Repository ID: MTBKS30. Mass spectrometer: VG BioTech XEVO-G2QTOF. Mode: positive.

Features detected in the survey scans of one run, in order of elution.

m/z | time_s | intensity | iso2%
187.936 | 84 | 2.0e2 | -
553.042 | 84 | 1.3e2 | -
437.965 | 85 | 4.0e2 | -
335.984 | 85 | 2.1e2 | -
155.979 | 85 | 1.3e2 | -
263.015 | 85 | 1.5e2 | -
169.976 | 85 | 1.4e2 | -
115.038 | 86 | 1.6e2 | -
116.071 | 86 | 1.6e2 | -
137.058 | 86 | 2.4e2 | -
245.950 | 86 | 1.9e2 | -
277.025 | 86 | 1.6e2 | -
143.032 | 86 | 1.5e2 | -
242.984 | 88 | 2.5e2 | -
186.958 | 88 | 1.9e2 | -
114.056 | 88 | 1.8e2 | -
394.973 | 88 | 1.8e2 | -
159.968 | 88 | 1.3e2 | -
131.025 | 88 | 1.3e2 | -
343.926 | 88 | 1.2e2 | -
199.156 | 88 | 1.2e2 | -
229.155 | 89 | 1.6e2 | -
394.994 | 89 | 1.5e2 | -
187.941 | 89 | 2.3e2 | -
245.943 | 89 | 2.2e2 | -
264.963 | 89 | 1.8e2 | -
140.004 | 89 | 1.8e2 | -
215.022 | 89 | 1.3e2 | -
148.059 | 90 | 2.3e2 | -
163.939 | 90 | 1.6e2 | -
144.102 | 90 | 4.4e2 | -
223.066 | 90 | 1.5e2 | -
287.983 | 91 | 2.8e2 | -
246.952 | 91 | 2.4e2 | -
190.107 | 91 | 1.8e2 | -
118.940 | 91 | 1.3e2 | -
174.076 | 91 | 1.9e2 | -
335.974 | 91 | 1.9e2 | -
127.041 | 91 | 1.4e2 | -
381.084 | 91 | 1.3e2 | -
